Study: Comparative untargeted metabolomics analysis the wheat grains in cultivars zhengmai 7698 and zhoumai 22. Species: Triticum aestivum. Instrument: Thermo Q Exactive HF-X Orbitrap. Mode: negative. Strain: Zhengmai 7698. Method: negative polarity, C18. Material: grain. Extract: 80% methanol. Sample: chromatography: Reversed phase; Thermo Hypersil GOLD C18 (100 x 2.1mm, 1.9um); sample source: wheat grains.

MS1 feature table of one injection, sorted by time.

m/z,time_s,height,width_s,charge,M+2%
154.044,79,4.3e6,2,-,-
124.990,79,4.2e6,3,-,-
175.046,79,4.1e6,2,-,-
118.050,79,4.0e6,3,-,-
220.022,79,3.6e6,2,-,-
381.099,79,3.6e6,3,-,-
163.060,79,3.6e6,3,-,-
343.125,79,3.4e6,3,-,-
250.093,79,2.7e6,2,-,-
182.996,79,2.6e6,2,-,-
325.078,79,1.5e6,2,-,-
260.089,79,1.4e6,3,-,-
335.075,79,1.3e6,2,-,-
516.161,79,1.2e6,2,-,-
271.049,80,7.6e6,3,-,-
228.054,80,6.3e6,2,-,-
495.112,80,5.0e6,5,-,-
560.148,80,4.2e6,5,-,-
347.119,80,4.0e6,2,-,-
102.055,80,1.9e6,2,-,-
176.056,80,1.7e6,4,-,-
268.086,80,1.6e6,2,-,-
745.181,80,1.2e6,2,-,-
656.217,80,8.2e6,2,-,-
556.165,80,4.0e6,4,-,-
114.030,80,3.9e6,2,-,-
349.091,80,3.1e6,2,-,-
517.164,80,2.9e6,2,-,-
256.059,80,2.9e6,5,-,-
494.165,80,2.7e6,2,-,-
1187.347,80,2.6e6,11,-,-
657.165,80,2.6e6,8,-,-
749.213,80,2.5e6,9,-,-
453.102,80,2.5e6,4,-,-
1027.297,80,2.4e6,9,-,-
718.218,80,2.2e6,2,-,-
179.019,80,1.5e6,4,-,-
537.168,81,8.2e6,2,-,-
499.153,81,5.8e6,3,-,-
998.334,81,5.6e6,2,-,-
1160.385,81,4.9e6,4,-,-
679.217,81,4.5e6,5,-,-
437.097,81,4.4e6,3,-,-
379.054,81,4.2e6,3,-,-
587.159,81,3.9e6,2,-,-
836.281,81,3.8e6,2,-,-
699.221,81,3.7e6,2,-,-
581.194,81,3.6e6,3,-,-
541.088,81,3.0e6,6,-,-
379.218,81,2.6e6,3,-,-
407.096,81,2.5e6,6,-,-
743.247,81,2.4e6,3,-,-
615.152,81,2.4e6,12,-,-
599.150,81,2.4e6,8,-,-
732.225,81,2.0e6,4,-,-
460.167,81,2.0e6,2,-,-
644.218,81,3.4e6,4,-,-
812.268,81,3.2e6,8,-,-
691.185,81,2.9e6,7,-,-
1162.383,81,2.8e6,8,-,-
189.087,81,2.7e6,10,-,-
664.177,82,2.9e6,9,-,-
741.230,82,2.2e6,2,-,-
378.945,82,2.1e6,4,-,-
863.244,82,8.4e6,9,-,-
552.185,82,6.4e6,3,-,-
221.474,82,5.5e6,6,-,-
1025.296,82,5.1e6,9,-,-
377.049,82,4.9e6,5,-,-
806.270,82,4.8e6,9,1,-
221.030,82,4.2e6,9,-,-
235.046,82,4.0e6,8,-,-
390.122,82,3.7e6,12,-,-
884.256,82,3.2e6,6,-,-
545.220,82,2.7e6,11,-,-
637.217,82,2.7e6,11,-,-
192.059,82,2.6e6,9,-,-
519.157,82,2.4e6,6,-,-
377.033,82,2.3e6,6,-,-
499.171,82,2.2e6,10,-,-
152.985,82,2.2e6,9,-,-
311.098,82,2.0e6,8,-,-
279.039,82,1.9e6,4,-,-
255.054,82,1.8e6,7,-,-
565.161,82,1.8e6,3,-,-
313.114,82,1.6e6,8,-,-
190.071,82,1.3e6,3,-,-
297.083,83,8.5e6,9,-,-
327.093,83,7.4e6,9,-,-
193.071,83,5.6e6,8,-,-
113.023,83,4.9e6,6,-,-
503.105,83,4.6e6,11,-,-
688.172,83,4.4e6,9,-,-
865.243,83,3.6e6,9,-,-
538.918,83,3.4e6,4,-,-
195.033,83,3.3e6,9,-,-
217.035,83,3.3e6,8,-,-
144.029,83,3.0e6,5,-,-
163.024,83,2.9e6,9,-,-
371.119,83,2.9e6,9,-,-
325.114,83,2.5e6,8,-,-
131.034,83,2.2e6,16,-,-
154.998,83,2.2e6,5,-,-
693.257,83,2.1e6,9,-,-
218.066,83,1.8e6,9,-,-
166.017,83,1.8e6,4,-,-
462.154,83,1.6e6,12,-,-
115.924,83,1.6e6,6,-,-
308.081,83,1.5e6,12,-,-
134.787,83,1.5e6,11,-,-
337.078,83,7.4e6,9,-,-
850.225,83,7.0e6,10,1,-
539.176,83,6.6e6,8,-,-
119.034,83,5.7e6,12,-,-
447.136,83,5.5e6,10,-,-
204.087,83,4.5e6,7,-,-
491.161,83,4.4e6,10,-,-
561.167,83,4.2e6,8,-,-
740.247,83,3.9e6,9,-,-
486.147,83,3.4e6,10,-,-
134.046,83,2.9e6,12,-,-
411.060,83,2.3e6,8,-,-
489.146,83,2.2e6,9,-,-
134.784,83,1.9e6,11,-,-
116.034,83,1.9e6,7,-,-
372.094,83,1.6e6,4,-,-
589.162,83,1.5e6,4,-,-
533.172,84,8.4e6,9,1,-
605.193,84,8.2e6,12,-,-
205.035,84,8.0e6,11,-,-
295.103,84,7.9e6,10,-,-
883.254,84,7.7e6,9,-,-
1205.359,84,7.2e6,9,1,-
873.273,84,6.7e6,6,-,-
521.172,84,6.6e6,8,1,-
933.294,84,5.5e6,9,1,-
323.098,84,5.1e6,12,-,-
503.379,84,5.0e6,4,-,-
648.199,84,5.0e6,10,-,-
177.040,84,4.4e6,13,-,-
1105.306,84,4.0e6,16,-,-
693.210,84,4.0e6,8,-,-
203.103,84,3.6e6,11,-,-
864.248,84,3.4e6,10,-,-
300.989,84,3.1e6,6,-,-
203.019,84,3.0e6,7,-,-
125.790,84,2.7e6,11,-,-
604.181,84,2.6e6,8,-,-
1475.477,84,2.6e6,10,1,-
633.128,84,2.4e6,26,-,-
282.091,84,2.3e6,8,-,-
1493.487,84,2.3e6,7,-,-
249.061,84,1.8e6,4,-,-
947.311,84,1.6e6,8,-,-
129.935,84,1.5e6,5,-,-
541.372,84,1.5e6,3,-,-
553.188,84,1.5e6,3,-,-
254.078,84,1.5e6,11,-,-
810.246,85,7.4e6,12,1,-
221.479,85,6.4e6,7,-,-
111.928,85,6.3e6,9,-,-
799.236,85,6.1e6,22,-,-
502.961,85,6.1e6,4,-,-
191.069,85,5.3e6,4,-,-
190.971,85,4.6e6,8,-,-
132.986,85,4.6e6,6,-,-
549.407,85,3.3e6,6,-,-
967.316,85,3.1e6,10,-,-
648.247,85,2.7e6,9,-,-
133.024,85,2.5e6,9,-,-
125.793,85,2.0e6,11,-,-
620.177,85,2.0e6,5,-,-
119.032,85,2.0e6,12,-,-
137.292,85,1.9e6,9,-,-
112.149,85,1.8e6,7,-,-
179.051,85,1.7e6,4,-,-
666.250,85,1.7e6,13,-,-
972.298,85,1.6e6,8,-,-
785.257,85,7.8e6,12,1,38
113.023,85,5.6e6,8,-,-
1314.425,85,4.4e6,5,-,-
485.151,85,4.2e6,11,-,-
112.037,85,4.2e6,9,-,-
308.072,85,4.2e6,12,-,-
145.013,85,4.2e6,6,-,-
695.189,85,4.1e6,9,-,-
285.065,85,4.0e6,7,-,-
653.215,85,3.9e6,12,-,-
1035.325,85,3.8e6,9,1,-
188.056,85,3.2e6,6,-,-
875.287,85,3.2e6,9,-,-
223.028,85,3.1e6,7,-,-
827.198,85,2.9e6,12,-,-
112.040,85,2.8e6,9,-,-
794.257,85,2.4e6,4,-,-
728.212,85,2.3e6,7,-,-
125.023,85,2.3e6,15,-,-
160.061,85,2.2e6,10,-,-
759.219,85,2.2e6,9,-,-
509.199,85,2.1e6,9,-,-
684.194,85,1.9e6,10,-,-
269.077,85,1.7e6,12,-,-
137.294,85,1.7e6,10,-,-
801.249,85,1.7e6,9,-,-
1215.388,85,1.7e6,5,-,-
769.227,85,1.4e6,4,-,-
549.128,86,5.7e6,7,-,-
144.044,86,5.3e6,8,-,-
191.011,86,4.8e6,8,-,-
695.225,86,4.7e6,9,-,-
1207.358,86,3.9e6,9,1,-
595.188,86,3.9e6,9,-,-
825.253,86,2.9e6,9,-,-
636.221,86,2.4e6,7,-,-
715.241,86,2.4e6,5,-,-
133.000,86,2.3e6,12,-,-
1161.384,86,2.2e6,11,-,-
129.932,86,2.0e6,9,-,-
445.183,86,1.9e6,8,-,-
174.012,86,1.7e6,4,-,-
331.067,86,1.5e6,6,-,-
501.146,86,1.5e6,4,-,-
461.151,86,7.5e6,13,-,-
133.018,86,5.6e6,6,-,-
387.091,86,4.3e6,12,-,-
387.251,86,2.9e6,7,-,-
539.362,86,2.8e6,5,-,-
606.197,86,2.6e6,12,-,-
347.059,86,2.1e6,8,-,-
187.024,86,1.9e6,4,-,-
175.024,86,1.8e6,11,-,-
968.320,86,1.7e6,6,-,-
727.215,86,1.6e6,8,-,-
502.178,86,1.6e6,10,-,-
261.007,86,1.3e6,9,-,-
272.089,86,7.8e6,13,-,-
341.222,86,6.5e6,9,-,-
503.363,86,5.2e6,5,1,-
341.063,86,4.6e6,10,-,-
341.147,86,3.8e6,9,-,-
503.231,86,3.5e6,4,-,-
471.135,86,3.5e6,7,-,-
503.081,86,3.4e6,9,-,-
230.067,86,3.4e6,4,-,-
611.145,86,3.1e6,8,-,-
549.396,86,2.8e6,12,-,-
668.224,86,2.8e6,8,-,-
662.210,86,2.6e6,11,-,-
549.231,86,2.6e6,6,-,-
116.006,86,2.5e6,10,-,-
1026.300,86,2.4e6,10,-,-
1007.453,86,2.3e6,8,-,-
1315.426,86,2.2e6,3,-,-
1197.377,86,2.2e6,6,-,-
874.276,86,2.1e6,9,-,-
640.203,86,2.0e6,6,-,-
398.130,86,2.0e6,9,-,-
678.247,86,1.9e6,6,-,-
541.363,86,1.4e6,3,-,-
1313.425,87,6.7e6,10,-,-
133.007,87,4.9e6,10,-,-
503.218,87,4.7e6,12,-,-
341.140,87,4.5e6,8,-,-
241.035,87,4.4e6,6,-,-
133.021,87,3.5e6,9,-,-
578.194,87,2.7e6,9,-,-
707.273,87,2.6e6,11,-,-
1056.817,87,2.5e6,11,-,-
1047.312,87,2.4e6,10,-,-
350.088,87,2.4e6,5,-,-
130.050,87,2.3e6,6,-,-
471.154,87,2.1e6,5,-,-
519.156,87,2.1e6,6,-,-
998.332,87,2.0e6,3,-,-
694.212,87,1.8e6,5,-,-
448.139,87,1.3e6,3,-,-
133.016,88,8.0e6,4,-,-
132.984,88,5.6e6,11,-,-
619.173,88,5.3e6,11,-,-
142.050,88,5.3e6,12,-,-
159.029,88,3.7e6,8,-,-
153.055,88,3.0e6,5,-,-
528.157,88,2.8e6,9,-,-
624.207,88,2.4e6,5,-,-
116.070,88,1.7e6,11,-,-
723.173,88,1.7e6,11,-,-
162.076,88,1.6e6,12,-,-
1137.842,88,1.5e6,7,-,-
845.184,88,1.5e6,8,-,-
460.167,88,1.3e6,3,-,-
579.178,88,3.6e6,12,-,-
341.070,88,3.2e6,8,-,-
976.291,88,1.8e6,9,-,-
489.165,88,1.6e6,6,-,-
799.273,88,1.6e6,10,-,-
678.211,88,1.6e6,6,-,-
647.204,88,1.4e6,8,-,-
549.061,88,1.2e6,7,-,-
690.210,89,4.0e6,9,-,-
1308.901,89,1.5e6,7,-,-
475.150,89,1.2e6,5,-,-
112.984,89,8.2e6,7,-,-
885.257,89,1.5e6,5,-,-
1137.341,89,1.5e6,7,-,-
943.254,89,1.4e6,7,-,-
503.267,89,1.1e6,5,-,-
309.112,90,4.2e6,10,-,-
341.232,90,3.9e6,3,-,-
417.125,90,3.4e6,10,-,-
975.790,90,3.0e6,9,-,-
133.043,90,2.6e6,3,-,-
182.045,90,2.1e6,12,-,-
197.045,90,2.1e6,6,-,-
1146.848,90,1.3e6,7,-,-
565.162,90,1.2e6,4,-,-
681.210,90,1.1e6,5,-,-
133.019,90,4.8e6,7,-,-
549.207,90,2.8e6,5,-,-
813.738,90,1.4e6,6,-,-
781.201,90,1.0e6,5,-,-
894.261,91,4.5e6,7,2,-
1159.375,91,1.8e6,7,-,-
804.230,91,1.6e6,7,-,-
123.008,91,1.5e6,44,-,-
1056.314,92,4.0e6,7,1,-
975.289,92,3.9e6,7,-,-
603.144,92,3.5e6,16,-,-
221.483,92,3.4e6,6,-,-
387.258,92,1.7e6,6,-,-
1065.824,92,1.4e6,6,-,-
503.370,92,3.4e6,5,-,-
1061.247,92,1.4e6,5,-,-
1191.363,92,1.4e6,13,-,-
539.367,92,1.0e6,3,-,-
340.988,93,3.1e6,3,-,-
898.190,93,2.3e6,5,1,-
813.236,93,2.2e6,6,-,-
664.231,93,1.1e6,3,-,-
913.266,93,3.6e6,8,1,-
832.228,93,2.6e6,10,-,-
383.119,93,2.4e6,17,-,-
751.213,93,2.2e6,9,1,-
1163.332,93,2.0e6,9,-,-
736.137,93,1.8e6,8,-,-
748.100,93,1.6e6,9,-,-
621.097,93,1.1e6,9,-,-
763.189,94,6.4e6,22,1,-
1029.312,94,4.9e6,12,1,-
525.144,94,3.7e6,12,-,-
717.171,94,2.9e6,16,-,-
354.061,94,2.7e6,11,-,-
561.120,94,2.2e6,12,-,-
675.137,94,2.1e6,13,-,-
555.118,94,1.5e6,14,-,-
687.197,94,1.5e6,12,-,-
1127.282,94,1.3e6,10,-,-
455.102,94,6.2e6,13,-,-
1075.319,94,2.5e6,14,-,-
1065.288,94,1.0e6,5,-,-
867.260,95,2.7e6,9,1,-
409.096,96,4.7e6,12,1,-
821.218,96,2.0e6,15,-,-
965.230,96,1.4e6,11,-,-
498.116,96,1.3e6,12,-,-
425.061,96,1.1e6,13,-,-
607.127,96,2.6e6,9,-,-
1164.337,96,1.0e6,5,-,-
587.115,97,1.9e6,16,-,-
1076.320,97,1.1e6,7,-,-
456.105,97,1.1e6,13,-,-
572.153,97,2.6e6,16,1,-
779.208,97,1.4e6,10,1,-
341.128,98,2.0e6,7,-,-
549.206,98,1.4e6,13,-,-
737.738,100,1.0e6,13,2,-
113.023,100,2.5e6,27,-,-
341.156,100,1.1e6,3,-,-
340.988,101,2.2e6,4,-,-
132.983,101,2.1e6,6,-,-
341.224,101,2.0e6,5,-,-
503.368,101,1.6e6,6,-,-
440.026,101,1.3e6,10,-,-
133.015,101,7.1e6,3,-,-
439.075,101,7.0e6,14,-,-
497.113,101,6.1e6,13,-,-
626.202,101,3.9e6,4,1,-
671.205,101,2.7e6,4,1,-
340.999,101,1.2e6,6,-,-
441.034,101,1.2e6,12,-,-
502.965,101,1.0e6,8,-,-
132.985,102,2.6e6,13,-,-
133.043,102,2.2e6,8,-,-
133.008,103,2.9e6,10,-,-
133.041,103,2.7e6,9,-,-
117.018,103,2.2e6,9,-,-
347.023,104,1.1e6,6,-,-
289.018,104,7.5e6,5,1,-
133.020,104,3.1e6,2,-,-
252.963,104,2.5e6,7,-,-
216.966,104,1.3e6,11,-,-
